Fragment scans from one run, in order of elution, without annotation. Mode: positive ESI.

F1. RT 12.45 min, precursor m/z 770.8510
- main peaks [20-100%]: 90.9772 158.9641 226.9515 362.9263
- other peaks [0-20%]: 294.9378 430.9139

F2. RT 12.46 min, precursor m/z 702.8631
- main peaks [20-100%]: 90.9771 158.9641 226.9514
- other peaks [0-20%]: 294.9388 362.9261 430.9130

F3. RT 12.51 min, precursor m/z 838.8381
- main peaks [20-100%]: 90.9771 158.9641 226.9515 362.9261
- other peaks [0-20%]: 294.9390 430.9135 498.9009

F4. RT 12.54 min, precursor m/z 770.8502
- main peaks [20-100%]: 90.9771 158.9641 226.9514
- other peaks [0-20%]: 294.9388 362.9263 430.9142

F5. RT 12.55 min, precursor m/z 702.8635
- main peaks [20-100%]: 90.9772 158.9641 226.9515
- other peaks [0-20%]: 294.9389 362.9263 430.9130

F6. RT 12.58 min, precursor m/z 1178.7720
- main peaks [20-100%]: 90.9771 158.9641 226.9515 362.9258
- other peaks [0-20%]: 85.9967 91.9521 226.9730 326.7745 356.0624 430.9126 498.9022

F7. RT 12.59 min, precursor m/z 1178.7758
- main peaks [20-100%]: 90.9769 158.9640 226.9516
- other peaks [0-20%]: 189.8513 335.0890 362.9259 418.5056 430.9160 498.9014 545.0612 566.8913 651.2814 784.7577 973.0080

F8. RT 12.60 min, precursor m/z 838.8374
- main peaks [20-100%]: 90.9772 158.9642 226.9515 362.9262
- other peaks [0-20%]: 294.9380 430.9137 498.9002

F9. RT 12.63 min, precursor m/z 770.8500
- main peaks [20-100%]: 90.9772 158.9641 226.9516 362.9264
- other peaks [0-20%]: 294.9387 430.9138

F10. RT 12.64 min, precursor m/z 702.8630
- main peaks [20-100%]: 90.9772 158.9641 226.9515
- other peaks [0-20%]: 294.9390 362.9259 430.9141

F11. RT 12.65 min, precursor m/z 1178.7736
- main peaks [20-100%]: 90.9771 158.9641 226.9514
- other peaks [0-20%]: 165.0311 309.2790 311.3839 362.9272 412.3800 430.9144 476.1686 498.9000 533.7708 566.8863 935.5174

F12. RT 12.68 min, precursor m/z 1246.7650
- main peaks [20-100%]: 90.9770 158.9641 226.9515
- other peaks [0-20%]: 86.9364 94.1309 111.0867 226.9294 226.9729 294.0539 362.9263 430.9138 701.0242 851.3882

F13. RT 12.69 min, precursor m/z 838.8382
- main peaks [20-100%]: 90.9771 158.9641 226.9514 362.9263
- other peaks [0-20%]: 294.9391 430.9135 498.9008

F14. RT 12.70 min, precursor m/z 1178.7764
- main peaks [20-100%]: 90.9772 158.9641 226.9517 362.9260
- other peaks [0-20%]: 78.0770 182.0929 244.9314 250.7851 294.9413 430.9148 498.9031 566.8853

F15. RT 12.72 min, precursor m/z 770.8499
- main peaks [20-100%]: 90.9772 158.9641 226.9515
- other peaks [0-20%]: 294.9385 362.9262 430.9134

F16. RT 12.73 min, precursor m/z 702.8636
- main peaks [20-100%]: 90.9772 158.9641 226.9515
- other peaks [0-20%]: 294.9391 362.9263 430.9138

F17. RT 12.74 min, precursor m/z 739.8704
- main peaks [20-100%]: 195.9704 235.9636 263.9573 285.9398 303.9500 331.9446 353.9276 399.9330 421.9135 489.9034
- other peaks [0-20%]: 90.9772 459.0414 572.5267 608.3179

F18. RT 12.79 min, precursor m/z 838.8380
- main peaks [20-100%]: 90.9772 158.9641 226.9515 362.9263
- other peaks [0-20%]: 294.9394 430.9131 498.9006

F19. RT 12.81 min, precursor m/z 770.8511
- main peaks [20-100%]: 90.9772 158.9642 226.9515 362.9263
- other peaks [0-20%]: 294.9396 430.9138

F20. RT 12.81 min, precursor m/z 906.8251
- main peaks [20-100%]: 90.9772 158.9642 226.9516
- other peaks [0-20%]: 294.9401 362.9262 430.9140 498.9041

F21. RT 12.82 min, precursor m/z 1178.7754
- main peaks [20-100%]: 90.9771 158.9641 226.9516 362.9275
- other peaks [0-20%]: 172.8228 197.8450 427.2608 430.9146 441.2145 498.8997 566.8904 674.1269 744.3309

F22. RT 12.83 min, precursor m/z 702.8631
- main peaks [20-100%]: 90.9772 158.9641 226.9515
- other peaks [0-20%]: 294.9387 362.9261 430.9141

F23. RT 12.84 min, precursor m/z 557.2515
- main peaks [20-100%]: 90.9772 216.9228 226.9510 477.2947 557.2526
- other peaks [0-20%]: 80.9485 87.9777 158.9645 341.2438 454.3059 493.2896

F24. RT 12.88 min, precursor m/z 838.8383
- main peaks [20-100%]: 90.9772 158.9641 226.9515 362.9260
- other peaks [0-20%]: 294.9385 430.9133 498.8992

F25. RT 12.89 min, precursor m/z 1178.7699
- main peaks [20-100%]: 90.9771 158.9641 226.9514
- other peaks [0-20%]: 77.0654 226.9728 294.9402 362.9269 374.6559 386.9525 430.9134 498.8993 597.2466 906.5803 1022.8267

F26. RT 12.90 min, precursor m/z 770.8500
- main peaks [20-100%]: 90.9772 158.9641 226.9515
- other peaks [0-20%]: 294.9388 362.9264 430.9138

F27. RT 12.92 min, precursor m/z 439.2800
- main peaks [20-100%]: 173.0209 289.2501 439.2793
- other peaks [0-20%]: 99.9136 104.9499 111.0897 163.7927 175.0359 203.9684 222.7738 309.3525 371.1605

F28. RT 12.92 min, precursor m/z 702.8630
- main peaks [20-100%]: 90.9771 158.9641 226.9514
- other peaks [0-20%]: 294.9388 362.9261 430.9135

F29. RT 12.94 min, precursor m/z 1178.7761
- main peaks [20-100%]: 90.9771 158.9641 226.9513
- other peaks [0-20%]: 116.8808 125.8551 130.9472 168.8228 193.1486 197.9734 355.2478 362.9274 381.8817 430.9138 498.9070 557.0571 566.8914 709.7997 916.2568

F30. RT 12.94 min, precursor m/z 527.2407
- main peaks [20-100%]: 447.2831 527.2418
- other peaks [0-20%]: 87.9777 123.9183 125.9358 181.0226 181.9463 195.0389 197.0192 255.0589 287.7172 289.2501 291.2310 394.1099 424.2942 450.2323 463.2813 466.3985 491.8911

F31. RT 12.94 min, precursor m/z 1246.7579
- main peaks [20-100%]: 90.9771 158.9640 226.9511
- other peaks [0-20%]: 90.9721 175.8887 224.2286 267.9899 362.9255 385.3996 430.9143 498.9020 566.8856 617.6135 653.0840 992.1605 1115.1326

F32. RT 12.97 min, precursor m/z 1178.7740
- main peaks [20-100%]: 90.9772 158.9641 226.9515 430.9136
- other peaks [0-20%]: 130.9010 226.9728 338.1588 362.9256 498.9018 900.2789 962.4587

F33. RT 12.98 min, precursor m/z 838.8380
- main peaks [20-100%]: 90.9772 158.9641 226.9515 362.9261
- other peaks [0-20%]: 294.9384 430.9138 498.8996

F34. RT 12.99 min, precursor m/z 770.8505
- main peaks [20-100%]: 90.9772 158.9642 226.9516 362.9265
- other peaks [0-20%]: 294.9386 362.9729 430.9133

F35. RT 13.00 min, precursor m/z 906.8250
- main peaks [20-100%]: 90.9772 158.9641 226.9515
- other peaks [0-20%]: 294.9399 362.9262 430.9137 498.8978

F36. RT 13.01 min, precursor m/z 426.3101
- main peaks [20-100%]: 426.3102
- other peaks [0-20%]: 103.9992 158.0339 160.0499 211.8581 291.2641 377.2896

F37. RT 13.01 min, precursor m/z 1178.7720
- main peaks [20-100%]: 90.9772 158.9640 226.9515
- other peaks [0-20%]: 171.0650 294.9397 340.7328 362.9280 430.9129 466.1288 494.8090 498.8985 566.8857 779.3282 949.3127 979.2714

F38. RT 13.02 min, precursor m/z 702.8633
- main peaks [20-100%]: 90.9772 158.9641 226.9515
- other peaks [0-20%]: 294.9393 362.9261 430.9140

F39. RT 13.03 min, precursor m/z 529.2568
- main peaks [20-100%]: 449.3010 529.2564
- other peaks [0-20%]: 125.9362 128.0254 153.9756 158.1949 181.0247 195.0396 197.0190 222.8732 268.1347 311.8500 326.9732 341.8815 426.3102 465.2950 475.0754

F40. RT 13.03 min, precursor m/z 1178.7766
- main peaks [20-100%]: 90.9772 158.9642 226.9515
- other peaks [0-20%]: 91.9460 362.9270 430.9153 498.9000 881.7138 964.0563

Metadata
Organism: Stachytarpheta cayennensis
MS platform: Q Exactive
Sample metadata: extract: methanol-water (4:1); material: plant; method: C18 reverse phase, positive mode, Q Exactive; latitude and longitude as deposited: 21.64 N, 158.07 W
Title: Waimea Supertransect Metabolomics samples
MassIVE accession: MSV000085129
